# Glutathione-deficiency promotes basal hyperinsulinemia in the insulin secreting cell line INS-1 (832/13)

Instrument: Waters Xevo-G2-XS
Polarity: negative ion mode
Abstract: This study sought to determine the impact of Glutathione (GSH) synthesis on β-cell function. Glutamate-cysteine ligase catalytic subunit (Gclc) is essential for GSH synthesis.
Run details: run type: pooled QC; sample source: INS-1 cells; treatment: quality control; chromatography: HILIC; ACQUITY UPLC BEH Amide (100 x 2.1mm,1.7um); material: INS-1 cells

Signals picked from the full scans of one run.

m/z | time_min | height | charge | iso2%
389.030 | 5.13 | 1.1e5 | - | -
701.024 | 5.15 | 2.7e6 | - | -
783.028 | 5.15 | 1.5e6 | - | -
865.032 | 5.15 | 1.0e6 | 1 | -
947.037 | 5.15 | 8.6e5 | 1 | 5
1029.041 | 5.15 | 6.3e5 | - | -
1111.042 | 5.15 | 4.3e5 | 1 | -
1193.046 | 5.15 | 3.2e5 | 1 | 9
620.022 | 5.15 | 2.7e5 | - | -
880.050 | 5.17 | 7.1e5 | - | -
1030.044 | 5.17 | 1.2e5 | - | -
633.038 | 5.18 | 1.1e7 | - | -
469.031 | 5.18 | 1.0e7 | 1 | 1
387.028 | 5.18 | 9.6e6 | - | -
715.043 | 5.19 | 1.3e7 | 1 | 3
633.292 | 5.19 | 6.1e5 | - | -
551.270 | 5.19 | 5.8e5 | - | -
469.248 | 5.19 | 5.0e5 | - | -
306.027 | 5.19 | 3.7e5 | - | -
633.499 | 5.19 | 2.2e5 | - | -
715.534 | 5.19 | 2.2e5 | - | -
551.463 | 5.19 | 2.0e5 | - | -
469.426 | 5.19 | 1.8e5 | - | -
715.656 | 5.19 | 1.5e5 | 1 | -
551.034 | 5.19 | 1.1e7 | 1 | 2
879.048 | 5.19 | 4.8e6 | - | -
961.053 | 5.19 | 3.4e6 | 1 | 5
715.311 | 5.19 | 6.4e5 | 1 | -
797.331 | 5.19 | 2.9e5 | - | -
881.051 | 5.19 | 1.8e5 | - | -
551.573 | 5.19 | 1.5e5 | - | -
961.363 | 5.19 | 1.4e5 | - | -
797.043 | 5.20 | 6.3e6 | 1 | 4
1043.054 | 5.20 | 2.4e6 | 1 | 5
634.040 | 5.20 | 1.6e6 | 1 | 2
1125.057 | 5.20 | 1.5e6 | 1 | 6
879.346 | 5.20 | 1.9e5 | - | -
633.614 | 5.20 | 1.4e5 | - | -
985.014 | 5.23 | 4.9e5 | 1 | 6
1067.015 | 5.23 | 4.4e5 | 1 | 6
903.009 | 5.23 | 4.8e5 | 1 | 5
821.006 | 5.24 | 4.4e5 | 1 | 4
739.002 | 5.24 | 3.7e5 | 1 | 4
888.992 | 5.24 | 1.5e5 | - | -
656.996 | 5.25 | 2.6e5 | 1 | 4
806.988 | 5.25 | 1.4e5 | 1 | 6
574.991 | 5.25 | 1.4e5 | 1 | 9
724.984 | 5.25 | 1.2e5 | 1 | 4
141.135 | 5.25 | 1.2e5 | - | -
241.013 | 5.29 | 1.1e5 | 1 | -
237.090 | 5.39 | 3.2e5 | - | -
259.090 | 5.49 | 6.4e5 | 1 | 1
200.053 | 5.49 | 1.1e5 | 1 | -
118.049 | 5.50 | 3.8e5 | 1 | 1
245.044 | 5.54 | 1.4e6 | 1 | 1
286.061 | 5.56 | 1.7e6 | 1 | 4
196.028 | 5.56 | 1.4e5 | 1 | 4
172.033 | 5.59 | 1.2e5 | 2 | -
367.059 | 5.59 | 1.1e5 | 1 | 9
195.050 | 5.63 | 1.5e6 | 1 | 1
216.100 | 5.67 | 1.8e5 | 1 | -
286.061 | 5.75 | 3.4e6 | 1 | 6
166.017 | 5.75 | 1.6e6 | 1 | 3
595.111 | 5.76 | 5.4e5 | 1 | 10
193.063 | 5.78 | 1.2e5 | 1 | -
145.062 | 5.84 | 3.3e6 | 1 | 1
313.113 | 5.84 | 2.8e6 | 1 | 1
127.051 | 5.84 | 1.2e6 | - | -
128.034 | 5.84 | 2.8e5 | 1 | -
237.090 | 5.84 | 2.1e5 | 1 | 4
109.038 | 5.84 | 1.2e5 | 1 | -
265.083 | 5.85 | 2.8e5 | 1 | -
280.101 | 5.98 | 2.6e5 | 1 | -
122.070 | 5.99 | 1.6e5 | 1 | -
423.163 | 6.01 | 1.4e5 | 1 | 2
313.113 | 6.01 | 1.2e5 | 1 | 2
242.082 | 6.02 | 2.8e6 | 1 | 1
272.086 | 6.02 | 1.1e5 | - | -
316.116 | 6.03 | 2.0e6 | 1 | 1
302.101 | 6.03 | 2.7e5 | 1 | 2
256.096 | 6.03 | 1.6e5 | 1 | -
428.108 | 6.03 | 1.5e5 | 1 | 3
171.005 | 6.03 | 1.1e5 | 1 | -
280.105 | 6.05 | 1.6e6 | 1 | -
160.062 | 6.05 | 5.3e5 | 1 | -
343.121 | 6.10 | 1.4e5 | 1 | 2
179.055 | 6.15 | 2.7e5 | 1 | 1
214.049 | 6.19 | 2.8e6 | 1 | 1
451.087 | 6.19 | 4.2e5 | 1 | -
590.238 | 6.30 | 1.3e5 | - | -
568.205 | 6.30 | 1.1e5 | 1 | -
591.247 | 6.30 | 1.2e5 | 1 | 5
413.171 | 6.31 | 3.5e5 | - | -
416.144 | 6.31 | 1.9e5 | - | -
412.165 | 6.31 | 1.8e5 | - | -
353.148 | 6.31 | 1.7e5 | 1 | 2
145.061 | 6.31 | 1.4e5 | - | -
389.123 | 6.31 | 1.2e5 | - | -
217.082 | 6.31 | 1.1e5 | 1 | 2
266.087 | 6.33 | 3.1e5 | 1 | 2
288.091 | 6.37 | 3.7e5 | 1 | -
146.046 | 6.37 | 3.2e6 | 1 | 1
128.034 | 6.38 | 2.0e6 | 1 | -
102.055 | 6.38 | 8.7e5 | 1 | -
315.080 | 6.38 | 2.6e5 | 1 | 2
445.157 | 6.39 | 7.3e5 | 1 | 2
308.101 | 6.40 | 1.7e6 | 1 | 1
188.057 | 6.40 | 3.7e5 | 1 | -
264.110 | 6.40 | 1.3e5 | 1 | -
170.046 | 6.40 | 1.2e5 | 1 | 1
307.116 | 6.40 | 2.4e6 | - | -
187.073 | 6.40 | 8.8e5 | - | -
231.063 | 6.42 | 4.4e5 | 1 | 1
294.082 | 6.46 | 1.2e5 | 1 | 2
261.071 | 6.47 | 3.5e5 | 1 | 1
132.029 | 6.47 | 1.9e6 | 1 | 1
88.039 | 6.47 | 2.0e5 | 1 | -
287.049 | 6.47 | 1.4e5 | 1 | -
562.091 | 6.50 | 1.4e5 | 1 | -
387.047 | 6.51 | 1.5e5 | 1 | 2
133.014 | 6.54 | 7.1e5 | 1 | 1
115.003 | 6.54 | 2.1e5 | 1 | 1
376.102 | 6.57 | 1.5e6 | 1 | 2
308.100 | 6.69 | 1.2e6 | 1 | 1
290.089 | 6.69 | 1.2e5 | 1 | 2
294.082 | 6.88 | 1.5e5 | 1 | 2
346.056 | 6.89 | 2.9e5 | 1 | 1
463.174 | 6.94 | 1.9e5 | 1 | 3
440.134 | 6.98 | 1.0e6 | 1 | 2
477.190 | 6.98 | 2.1e5 | 1 | -
424.047 | 6.98 | 1.8e5 | - | -
540.054 | 7.00 | 1.1e6 | 1 | 2
174.938 | 7.00 | 3.1e5 | - | -
558.065 | 7.00 | 2.6e5 | 1 | 3
194.927 | 7.01 | 4.1e5 | - | -
96.961 | 7.01 | 1.8e6 | - | -
98.956 | 7.01 | 1.2e5 | - | -
282.030 | 7.04 | 1.2e5 | 1 | 4
302.534 | 7.05 | 3.0e5 | 1 | -
606.079 | 7.06 | 5.3e6 | 1 | 14
402.996 | 7.06 | 8.0e5 | 1 | 1
684.051 | 7.06 | 4.8e5 | 1 | 6
300.040 | 7.06 | 9.3e5 | 1 | 4
606.640 | 7.06 | 2.6e5 | - | -
628.058 | 7.06 | 2.0e5 | 1 | 2
503.117 | 7.06 | 1.3e5 | 1 | -
606.321 | 7.07 | 9.3e5 | - | -
606.448 | 7.07 | 1.9e5 | - | -
607.655 | 7.07 | 1.2e5 | - | -
607.538 | 7.07 | 1.2e5 | - | -
607.814 | 7.07 | 1.1e5 | - | -
238.891 | 7.09 | 1.8e6 | - | -
420.995 | 7.10 | 1.3e6 | 1 | 3
647.063 | 7.11 | 4.9e5 | 1 | 4
323.029 | 7.12 | 1.3e6 | 1 | 1
382.995 | 7.12 | 1.1e5 | 1 | -
424.047 | 7.13 | 1.9e5 | 1 | -
428.028 | 7.13 | 1.9e5 | 1 | 2
291.084 | 7.14 | 3.9e5 | - | -
420.995 | 7.14 | 2.4e5 | 1 | -
300.048 | 7.14 | 1.3e5 | 1 | -
238.894 | 7.16 | 2.5e6 | - | -
600.313 | 7.17 | 2.9e5 | 1 | 4
414.846 | 7.17 | 8.4e5 | 1 | 3
236.904 | 7.17 | 3.0e5 | - | -
194.946 | 7.17 | 2.2e5 | - | -
334.880 | 7.17 | 1.9e5 | 1 | -
316.870 | 7.17 | 1.5e5 | - | -
278.951 | 7.17 | 1.2e5 | - | -
176.936 | 7.18 | 1.3e6 | 1 | 1
78.959 | 7.18 | 9.4e5 | - | -
158.924 | 7.19 | 2.7e5 | - | -
401.014 | 7.19 | 1.4e5 | 1 | -
613.140 | 7.19 | 4.8e5 | 1 | 3
291.084 | 7.19 | 1.6e5 | 1 | -
308.097 | 7.23 | 1.3e5 | 1 | 2
566.123 | 7.25 | 1.3e5 | - | -
402.996 | 7.26 | 4.1e5 | 1 | 2
565.050 | 7.27 | 1.2e6 | 1 | -
291.084 | 7.30 | 1.4e5 | - | -
140.011 | 7.30 | 1.2e5 | - | -
606.074 | 7.31 | 1.4e5 | - | -
604.060 | 7.32 | 3.4e5 | 1 | -
303.082 | 7.32 | 1.8e5 | 1 | 2
351.103 | 7.35 | 1.9e5 | 1 | 2
399.923 | 7.37 | 1.1e5 | 1 | 3
259.024 | 7.39 | 1.5e5 | 1 | -
426.229 | 7.41 | 3.6e5 | 1 | -
426.025 | 7.41 | 3.8e6 | 1 | 2
588.075 | 7.41 | 2.0e5 | 1 | 3
354.062 | 7.42 | 1.4e5 | - | -
294.082 | 7.45 | 2.2e5 | 1 | 2
242.079 | 7.45 | 2.2e5 | 1 | -
168.042 | 7.46 | 6.3e5 | 1 | 1
762.365 | 7.55 | 1.5e5 | 1 | 7
191.020 | 7.60 | 1.8e6 | 1 | 1
111.008 | 7.60 | 2.6e5 | 1 | -
402.996 | 7.64 | 1.6e6 | 1 | 2
196.975 | 7.64 | 1.7e5 | 1 | 4
890.436 | 7.67 | 1.1e5 | 3 | -
1072.514 | 7.73 | 1.1e5 | 2 | -
425.080 | 7.75 | 8.5e5 | - | -
259.024 | 7.75 | 1.2e5 | 1 | -
495.955 | 7.76 | 1.7e5 | 1 | 2
505.992 | 7.77 | 4.6e6 | 1 | 4
480.982 | 7.77 | 2.2e5 | 1 | 3
506.213 | 7.77 | 6.6e5 | 1 | -
426.022 | 7.77 | 6.6e5 | 1 | 1
506.328 | 7.77 | 1.7e5 | - | -
506.508 | 7.77 | 1.4e5 | - | -
527.969 | 7.77 | 1.3e5 | 1 | -
408.010 | 7.78 | 1.4e5 | 1 | 2
852.742 | 7.78 | 1.4e5 | 3 | -
238.891 | 7.78 | 1.2e5 | - | -
829.064 | 7.80 | 1.1e5 | 3 | -
338.988 | 7.81 | 3.6e5 | 1 | 2
579.028 | 7.82 | 4.8e5 | 1 | 3
405.116 | 7.82 | 2.4e5 | 1 | -
610.114 | 7.82 | 2.1e5 | 1 | 9
423.124 | 7.82 | 9.5e5 | 1 | -
409.111 | 7.82 | 3.3e5 | 1 | 3
425.080 | 7.83 | 4.2e5 | - | -
173.104 | 7.84 | 4.1e5 | 1 | -
906.757 | 7.84 | 4.1e5 | 3 | -
131.082 | 7.84 | 2.2e5 | 1 | -
883.077 | 7.86 | 1.2e5 | 3 | -
302.053 | 7.87 | 3.1e6 | 1 | 2
320.064 | 7.87 | 2.3e6 | 1 | 2
240.050 | 7.87 | 1.3e6 | 1 | 1
110.024 | 7.87 | 1.8e5 | - | -
284.042 | 7.87 | 1.6e5 | 1 | 2
447.941 | 7.87 | 1.1e5 | 1 | 36
328.047 | 7.88 | 1.7e5 | 1 | 2
587.132 | 7.88 | 1.2e5 | 1 | 10
1187.561 | 7.90 | 2.4e5 | 2 | -
791.367 | 7.90 | 1.4e5 | 3 | -
503.972 | 7.91 | 2.8e5 | - | -
402.996 | 7.92 | 3.7e5 | 1 | 2
482.963 | 7.92 | 3.9e6 | 1 | 4
483.183 | 7.92 | 3.3e5 | - | -
524.916 | 7.92 | 1.2e5 | 1 | 6
384.985 | 7.92 | 1.1e5 | 1 | -
318.856 | 7.93 | 1.5e5 | - | -
238.891 | 7.93 | 1.1e5 | - | -
298.912 | 7.93 | 6.0e5 | 1 | -
845.385 | 7.93 | 1.1e5 | 3 | -
611.147 | 7.98 | 2.6e6 | 1 | 10
611.395 | 7.98 | 1.3e5 | - | -
305.067 | 7.98 | 1.2e5 | 2 | -
481.975 | 7.99 | 2.6e5 | - | -
307.149 | 8.00 | 2.1e5 | - | -
145.098 | 8.00 | 1.8e6 | 1 | -
521.983 | 8.02 | 1.9e5 | 1 | 2
535.084 | 8.02 | 1.3e5 | 2 | -
449.106 | 8.03 | 9.7e5 | 1 | 2
773.199 | 8.04 | 3.0e5 | 1 | 12
136.963 | 8.05 | 3.6e5 | 1 | 1
172.958 | 9.55 | 3.1e5 | - | -
232.925 | 9.55 | 1.4e5 | - | -
325.184 | 9.70 | 1.8e6 | - | -
339.200 | 9.72 | 3.8e5 | 1 | 4
326.188 | 9.72 | 3.5e5 | - | -
337.204 | 9.72 | 2.1e5 | 1 | -
311.167 | 9.72 | 1.5e5 | 1 | -
381.230 | 9.72 | 1.2e5 | 1 | 5
255.232 | 9.78 | 3.5e5 | - | -
281.247 | 9.78 | 1.5e5 | - | -
196.992 | 10.07 | 1.7e5 | 1 | 6
94.980 | 10.08 | 6.8e5 | - | -
76.969 | 10.08 | 2.4e5 | - | -
172.958 | 10.08 | 2.3e5 | - | -
119.017 | 10.08 | 1.6e5 | - | -
